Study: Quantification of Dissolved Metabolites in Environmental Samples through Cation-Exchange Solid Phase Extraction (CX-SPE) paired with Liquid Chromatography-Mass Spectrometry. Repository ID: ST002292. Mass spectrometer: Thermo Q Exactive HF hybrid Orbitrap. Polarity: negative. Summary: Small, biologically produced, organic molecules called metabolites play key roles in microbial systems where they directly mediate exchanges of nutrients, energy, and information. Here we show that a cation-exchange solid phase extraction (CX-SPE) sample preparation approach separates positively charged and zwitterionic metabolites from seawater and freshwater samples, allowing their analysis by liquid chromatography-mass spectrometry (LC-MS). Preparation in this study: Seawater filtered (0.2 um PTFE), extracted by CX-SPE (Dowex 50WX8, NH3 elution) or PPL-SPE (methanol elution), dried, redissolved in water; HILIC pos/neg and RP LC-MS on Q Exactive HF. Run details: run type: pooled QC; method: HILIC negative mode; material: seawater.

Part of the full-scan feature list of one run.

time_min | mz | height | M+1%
2.01 | 120.044 | 5.4e4 | -
2.01 | 134.059 | 5.3e4 | -
2.01 | 211.007 | 3.9e4 | -
2.03 | 122.035 | 2.9e5 | -
2.03 | 108.056 | 2.5e5 | -
2.03 | 69.008 | 2.4e5 | -
2.03 | 99.019 | 2.4e5 | -
2.03 | 67.029 | 2.3e5 | -
2.03 | 131.070 | 1.8e5 | -
2.03 | 134.071 | 1.8e5 | -
2.03 | 123.067 | 1.7e5 | -
2.03 | 76.987 | 1.6e5 | -
2.03 | 172.062 | 1.5e5 | -
2.03 | 79.029 | 1.5e5 | -
2.03 | 61.116 | 1.5e5 | -
2.03 | 108.019 | 1.3e5 | -
2.03 | 94.040 | 1.0e5 | -
2.03 | 84.019 | 9.1e4 | -
2.03 | 216.089 | 8.2e4 | -
2.03 | 191.093 | 7.8e4 | -
2.03 | 137.046 | 7.4e4 | -
2.03 | 117.019 | 6.3e4 | -
2.03 | 108.039 | 6.0e4 | -
2.03 | 142.040 | 5.8e4 | -
2.03 | 151.062 | 5.8e4 | -
2.03 | 176.082 | 5.7e4 | -
2.03 | 188.057 | 5.6e4 | -
2.03 | 181.086 | 5.5e4 | -
2.03 | 140.046 | 5.4e4 | -
2.03 | 237.026 | 4.7e4 | -
2.03 | 199.073 | 4.5e4 | -
2.03 | 211.073 | 4.4e4 | -
2.03 | 111.008 | 3.9e4 | -
2.03 | 386.183 | 3.7e4 | -
2.03 | 123.008 | 3.6e4 | -
2.04 | 228.033 | 7.5e4 | -
2.04 | 172.991 | 6.8e4 | -
2.04 | 243.100 | 5.1e4 | -
2.04 | 230.105 | 4.4e4 | -
2.06 | 79.956 | 2.3e5 | -
2.06 | 185.990 | 1.5e5 | -
2.06 | 196.007 | 1.1e5 | -
2.06 | 473.283 | 8.6e4 | -
2.06 | 212.132 | 7.4e4 | -
2.06 | 112.039 | 6.5e4 | -
2.06 | 396.080 | 5.7e4 | -
2.06 | 61.004 | 5.7e4 | -
2.06 | 150.049 | 5.3e4 | -
2.06 | 179.057 | 4.0e4 | -
2.07 | 161.082 | 1.7e5 | -
2.07 | 451.330 | 6.1e4 | -
2.07 | 235.061 | 5.2e4 | -
2.07 | 82.960 | 4.9e4 | -
2.07 | 150.001 | 4.1e4 | -
2.09 | 213.023 | 2.5e5 | -
2.09 | 147.011 | 2.4e5 | -
2.09 | 173.082 | 1.8e5 | -
2.09 | 110.024 | 1.2e5 | -
2.09 | 195.082 | 7.9e4 | -
2.09 | 269.969 | 7.6e4 | -
2.09 | 239.113 | 5.0e4 | -
2.10 | 149.024 | 2.7e5 | -
2.10 | 100.960 | 6.5e4 | -
2.10 | 115.029 | 6.3e4 | -
2.10 | 210.040 | 4.9e4 | -
2.10 | 174.970 | 4.5e4 | -
2.10 | 487.306 | 4.5e4 | -
2.10 | 144.975 | 3.6e4 | -
2.12 | 169.086 | 2.7e5 | 9
2.12 | 221.045 | 2.0e5 | -
2.12 | 167.996 | 1.2e5 | -
2.12 | 339.905 | 5.5e4 | -
2.14 | 167.053 | 1.1e5 | -
2.14 | 71.013 | 6.9e4 | -
2.14 | 275.093 | 4.4e4 | -
2.14 | 228.205 | 4.2e4 | -
2.14 | 136.016 | 4.1e4 | -
2.14 | 139.076 | 3.9e4 | -
2.15 | 151.039 | 1.5e5 | -
2.15 | 224.013 | 1.3e5 | -
2.15 | 241.218 | 4.4e4 | -
2.17 | 185.082 | 1.8e5 | -
2.17 | 61.116 | 1.3e5 | -
2.17 | 152.098 | 4.4e4 | -
2.18 | 243.033 | 8.2e4 | -
2.18 | 174.108 | 7.3e4 | -
2.18 | 193.073 | 4.7e4 | -
2.18 | 147.056 | 4.7e4 | -
2.18 | 120.045 | 3.7e4 | -
2.20 | 139.092 | 6.8e4 | -
2.20 | 119.049 | 5.5e4 | -
2.20 | 76.003 | 5.2e4 | -
2.20 | 109.941 | 4.6e4 | -
2.20 | 113.076 | 3.7e4 | -
2.21 | 256.029 | 2.3e5 | -
2.21 | 133.991 | 9.1e4 | -
2.21 | 213.015 | 7.7e4 | -
2.21 | 188.057 | 5.0e4 | -
2.21 | 200.057 | 4.4e4 | -
2.21 | 265.157 | 4.2e4 | -
2.21 | 217.072 | 4.0e4 | -
2.23 | 92.021 | 1.7e5 | -
2.23 | 127.039 | 1.3e5 | -
2.23 | 166.014 | 1.2e5 | -
2.23 | 166.080 | 1.1e5 | -
2.23 | 167.053 | 1.1e5 | -
2.23 | 204.017 | 9.8e4 | -
2.23 | 93.018 | 9.5e4 | -
2.23 | 200.129 | 9.0e4 | -
2.23 | 97.065 | 7.5e4 | -
2.23 | 93.000 | 7.4e4 | -
2.23 | 329.093 | 7.4e4 | -
2.23 | 254.013 | 7.1e4 | -
2.23 | 152.071 | 6.6e4 | -
2.23 | 164.071 | 6.5e4 | -
2.23 | 241.145 | 6.3e4 | -
2.23 | 205.050 | 5.9e4 | -
2.23 | 181.025 | 5.5e4 | -
2.23 | 160.062 | 5.3e4 | -
2.23 | 155.035 | 4.9e4 | -
2.23 | 83.049 | 4.8e4 | -
2.23 | 241.072 | 4.4e4 | -
2.23 | 208.043 | 3.9e4 | -
2.23 | 211.097 | 3.8e4 | -
2.23 | 122.060 | 3.7e4 | -
2.25 | 151.006 | 2.6e5 | -
2.25 | 126.904 | 2.2e5 | -
2.25 | 187.097 | 1.8e5 | -
2.25 | 202.073 | 1.6e5 | -
2.25 | 119.024 | 1.6e5 | -
2.25 | 173.045 | 1.5e5 | -
2.25 | 123.044 | 1.3e5 | -
2.25 | 172.040 | 1.2e5 | -
2.25 | 201.077 | 1.2e5 | -
2.25 | 127.075 | 1.2e5 | -
2.25 | 150.055 | 1.1e5 | -
2.25 | 256.039 | 1.0e5 | -
2.25 | 113.023 | 9.5e4 | -
2.25 | 203.093 | 9.1e4 | -
2.25 | 210.078 | 9.0e4 | -
2.25 | 209.045 | 7.7e4 | -
2.25 | 125.060 | 7.5e4 | -
2.25 | 127.050 | 7.3e4 | -
2.25 | 204.089 | 7.0e4 | -
2.25 | 235.025 | 6.8e4 | -
2.25 | 113.060 | 6.6e4 | -
2.25 | 199.061 | 6.6e4 | -
2.25 | 178.062 | 6.5e4 | -
2.25 | 178.050 | 6.0e4 | -
2.25 | 195.066 | 5.9e4 | -
2.25 | 171.029 | 5.6e4 | -
2.25 | 107.037 | 5.5e4 | -
2.25 | 220.062 | 5.3e4 | -
2.25 | 151.051 | 4.8e4 | -
2.25 | 176.082 | 4.7e4 | -
2.25 | 199.073 | 4.7e4 | -
2.25 | 221.082 | 4.7e4 | -
2.25 | 269.103 | 4.7e4 | -
2.25 | 264.088 | 4.4e4 | -
2.25 | 139.039 | 4.3e4 | -
2.25 | 209.082 | 4.2e4 | -
2.25 | 240.101 | 3.9e4 | -
2.25 | 237.089 | 3.8e4 | -
2.25 | 150.001 | 3.6e4 | -
2.26 | 312.171 | 2.6e5 | -
2.26 | 217.007 | 1.3e5 | -
2.26 | 192.066 | 1.3e5 | -
2.26 | 170.082 | 1.3e5 | -
2.26 | 185.986 | 1.0e5 | -
2.26 | 215.092 | 9.9e4 | -
2.26 | 185.045 | 9.6e4 | -
2.26 | 313.176 | 9.4e4 | -
2.26 | 243.088 | 9.1e4 | -
2.26 | 141.055 | 8.2e4 | -
2.26 | 231.088 | 8.2e4 | -
2.26 | 136.039 | 8.1e4 | -
2.26 | 99.044 | 6.8e4 | -
2.26 | 392.110 | 6.7e4 | -
2.26 | 205.025 | 6.3e4 | -
2.26 | 245.103 | 6.3e4 | -
2.26 | 179.071 | 6.1e4 | -
2.26 | 108.044 | 5.2e4 | -
2.26 | 153.055 | 4.9e4 | -
2.26 | 126.055 | 4.5e4 | -
2.26 | 211.062 | 4.2e4 | -
2.26 | 226.073 | 4.1e4 | -
2.26 | 182.046 | 3.9e4 | -
2.26 | 189.113 | 3.9e4 | -
2.26 | 107.049 | 3.7e4 | -
2.26 | 242.013 | 3.6e4 | -
2.28 | 119.016 | 2.6e5 | -
2.28 | 143.034 | 1.3e5 | -
2.28 | 227.129 | 9.3e4 | -
2.28 | 212.235 | 6.8e4 | -
2.28 | 197.009 | 5.5e4 | -
2.28 | 178.054 | 5.2e4 | -
2.28 | 229.072 | 5.1e4 | -
2.28 | 261.114 | 3.7e4 | -
2.29 | 140.071 | 1.1e5 | -
2.29 | 201.012 | 9.1e4 | -
2.29 | 204.034 | 7.6e4 | -
2.29 | 393.010 | 3.6e4 | -
2.31 | 156.066 | 8.7e4 | -
2.31 | 119.034 | 7.9e4 | -
2.31 | 61.027 | 4.7e4 | -
2.32 | 61.001 | 2.9e5 | -
2.32 | 310.130 | 6.7e4 | -
2.32 | 174.954 | 5.9e4 | -
2.32 | 300.980 | 5.9e4 | -
2.32 | 503.208 | 4.8e4 | -
2.32 | 111.008 | 4.1e4 | -
2.34 | 134.046 | 2.3e5 | -
2.34 | 420.171 | 6.8e4 | -
2.34 | 212.016 | 6.7e4 | -
2.34 | 172.970 | 4.9e4 | -
2.34 | 100.003 | 4.8e4 | -
2.34 | 191.057 | 4.7e4 | -
2.34 | 257.940 | 4.2e4 | -
2.34 | 118.050 | 4.1e4 | -
2.34 | 154.959 | 3.8e4 | -
2.36 | 94.992 | 1.3e5 | -
2.36 | 378.146 | 6.1e4 | -
2.36 | 84.044 | 5.5e4 | -
2.37 | 227.114 | 6.0e4 | -
2.39 | 114.935 | 2.2e5 | -
2.39 | 355.098 | 1.3e5 | -
2.39 | 238.072 | 1.3e5 | -
2.39 | 167.053 | 1.3e5 | -
2.39 | 61.037 | 4.5e4 | -
2.40 | 471.943 | 9.7e4 | -
2.40 | 166.957 | 5.0e4 | -
2.42 | 96.969 | 5.0e4 | -
2.42 | 112.014 | 4.1e4 | -
2.43 | 61.116 | 1.5e5 | -
2.43 | 144.974 | 4.6e4 | -
2.43 | 207.050 | 4.2e4 | -
2.45 | 114.935 | 2.2e5 | -
2.45 | 235.953 | 6.2e4 | -
2.45 | 95.984 | 3.6e4 | -
2.46 | 79.956 | 2.1e5 | -
2.46 | 194.906 | 8.3e4 | -
2.46 | 170.060 | 5.5e4 | -
2.48 | 208.934 | 1.6e5 | -
2.48 | 146.965 | 7.2e4 | -
2.48 | 114.068 | 5.1e4 | -
2.48 | 328.156 | 4.1e4 | -
2.50 | 210.932 | 8.3e4 | -
2.51 | 167.053 | 1.2e5 | -
2.51 | 124.990 | 5.2e4 | -
2.54 | 137.035 | 1.6e5 | -
2.54 | 286.912 | 8.6e4 | -
2.54 | 93.045 | 8.0e4 | -
2.54 | 312.012 | 6.0e4 | -
2.54 | 227.110 | 5.6e4 | -
2.56 | 82.960 | 4.3e4 | -
2.57 | 123.011 | 2.1e5 | -
2.59 | 225.077 | 4.1e4 | -
2.61 | 201.022 | 7.6e4 | -
2.61 | 61.998 | 7.0e4 | -
2.61 | 117.018 | 5.5e4 | -
2.61 | 194.940 | 5.5e4 | -
2.64 | 114.935 | 2.9e5 | -
2.64 | 144.056 | 2.2e5 | -
2.64 | 134.071 | 1.5e5 | -
2.64 | 121.040 | 1.5e5 | -
2.64 | 89.013 | 1.4e5 | -
2.64 | 115.029 | 7.3e4 | -
2.64 | 108.039 | 6.7e4 | -
2.64 | 237.089 | 6.3e4 | -
2.64 | 159.030 | 4.3e4 | -
2.64 | 152.082 | 3.8e4 | -
2.65 | 61.001 | 2.2e5 | -
2.65 | 149.046 | 1.9e5 | -
2.65 | 61.017 | 1.7e5 | -
2.65 | 190.073 | 1.2e5 | -
2.65 | 168.058 | 1.2e5 | -
2.65 | 139.050 | 7.5e4 | -
2.65 | 199.062 | 5.3e4 | -
2.65 | 147.056 | 4.2e4 | -
2.65 | 205.073 | 4.1e4 | -
2.65 | 218.105 | 4.1e4 | -
2.65 | 151.051 | 3.7e4 | -
2.67 | 122.024 | 1.6e5 | -
2.67 | 184.109 | 5.9e4 | -
2.68 | 115.003 | 5.4e4 | -
2.68 | 148.070 | 4.3e4 | -
2.70 | 167.053 | 1.2e5 | -
2.70 | 527.983 | 3.9e4 | -
2.73 | 140.964 | 2.7e5 | -
2.73 | 224.943 | 6.9e4 | -
2.75 | 302.921 | 1.3e5 | -
2.75 | 338.993 | 1.3e5 | -
2.75 | 140.962 | 1.1e5 | -
2.75 | 104.993 | 6.5e4 | -
2.75 | 78.973 | 4.1e4 | -
2.76 | 61.116 | 1.1e5 | -
2.76 | 227.105 | 1.1e5 | -
2.76 | 269.249 | 5.5e4 | -
2.76 | 528.004 | 4.5e4 | -
2.76 | 198.954 | 4.2e4 | -
2.76 | 122.962 | 4.2e4 | -
2.78 | 81.952 | 1.0e5 | -
2.78 | 211.912 | 5.7e4 | -
2.79 | 125.899 | 1.6e5 | -
2.79 | 76.987 | 1.4e5 | -
2.79 | 123.067 | 1.4e5 | -
2.79 | 160.062 | 1.3e5 | -
2.79 | 107.037 | 1.3e5 | -
2.79 | 130.930 | 7.7e4 | -
2.79 | 560.877 | 4.2e4 | -
2.79 | 183.004 | 4.0e4 | -
2.81 | 105.935 | 5.9e4 | -
2.81 | 221.800 | 5.7e4 | -
2.81 | 127.896 | 5.1e4 | -
2.82 | 171.831 | 2.4e5 | -
2.82 | 136.862 | 1.3e5 | -
2.82 | 346.872 | 1.0e5 | -
2.82 | 203.869 | 8.3e4 | -
2.82 | 212.018 | 7.7e4 | -
2.82 | 61.027 | 7.6e4 | -
2.82 | 173.828 | 6.5e4 | -
2.82 | 214.833 | 5.9e4 | -
2.82 | 348.870 | 5.7e4 | -
2.82 | 131.060 | 3.6e4 | -
2.84 | 149.083 | 5.5e4 | -
2.86 | 257.240 | 4.7e4 | -
2.87 | 173.926 | 4.9e4 | -
2.87 | 250.145 | 4.3e4 | -
2.87 | 80.916 | 4.2e4 | -
2.87 | 292.192 | 4.0e4 | -
2.89 | 174.078 | 1.1e5 | -
2.89 | 241.084 | 7.0e4 | -
2.89 | 213.023 | 6.7e4 | -
2.89 | 134.972 | 4.5e4 | -
2.89 | 218.105 | 4.4e4 | -
2.90 | 108.019 | 1.7e5 | -
2.90 | 101.060 | 1.6e5 | -
2.90 | 141.000 | 1.4e5 | -
2.90 | 133.040 | 1.1e5 | -
2.90 | 158.046 | 8.5e4 | -
2.90 | 212.132 | 7.1e4 | -
2.90 | 158.072 | 6.7e4 | -
2.90 | 109.941 | 4.8e4 | -
2.90 | 189.089 | 4.4e4 | -
2.90 | 99.008 | 4.4e4 | -
2.92 | 61.116 | 1.5e5 | -
2.92 | 61.004 | 4.8e4 | -
2.92 | 144.975 | 3.9e4 | -
2.93 | 164.986 | 9.9e4 | -
2.93 | 188.939 | 5.9e4 | -
2.93 | 199.098 | 4.7e4 | -
2.93 | 193.073 | 4.2e4 | -
2.95 | 61.036 | 7.0e4 | -
2.95 | 84.044 | 6.5e4 | -
2.95 | 129.030 | 5.5e4 | -
2.95 | 229.037 | 4.3e4 | -
2.95 | 123.030 | 3.9e4 | -
2.97 | 104.024 | 1.1e5 | -
2.97 | 119.034 | 6.4e4 | -
2.97 | 212.016 | 6.3e4 | -
2.97 | 122.071 | 5.8e4 | -
2.97 | 179.057 | 5.7e4 | -
2.97 | 146.054 | 5.5e4 | -
2.97 | 93.028 | 4.5e4 | -
2.97 | 126.030 | 4.2e4 | -
2.97 | 277.060 | 4.0e4 | -
2.97 | 100.003 | 3.6e4 | -
2.98 | 69.008 | 1.6e5 | -
2.98 | 88.003 | 5.6e4 | -
2.98 | 128.009 | 5.5e4 | -
2.98 | 101.035 | 5.0e4 | -
3.00 | 144.066 | 4.5e4 | -
3.00 | 215.104 | 3.7e4 | -
3.01 | 212.018 | 6.3e4 | -
3.01 | 215.002 | 4.6e4 | -
3.03 | 205.073 | 4.4e4 | -
3.03 | 185.154 | 4.1e4 | -
3.04 | 115.039 | 1.8e5 | -
3.06 | 96.969 | 4.1e4 | -
3.06 | 379.138 | 4.0e4 | -
3.06 | 217.073 | 3.8e4 | -
3.08 | 201.005 | 4.3e4 | -
3.09 | 125.899 | 5.4e4 | -
3.09 | 300.980 | 5.3e4 | -
3.11 | 175.062 | 2.9e5 | -
3.11 | 146.071 | 2.6e5 | -
3.11 | 116.024 | 2.6e5 | -
3.11 | 138.066 | 2.5e5 | -
3.11 | 97.040 | 2.3e5 | -
3.11 | 172.062 | 2.3e5 | -
3.11 | 121.040 | 2.3e5 | -
3.11 | 135.067 | 2.1e5 | -
3.11 | 202.073 | 2.1e5 | -
3.11 | 187.062 | 1.8e5 | -
3.11 | 183.067 | 1.4e5 | -
3.11 | 216.089 | 1.3e5 | -
3.11 | 119.024 | 1.2e5 | -
3.11 | 152.046 | 1.2e5 | -
3.11 | 203.093 | 1.1e5 | -
3.11 | 188.057 | 1.0e5 | -
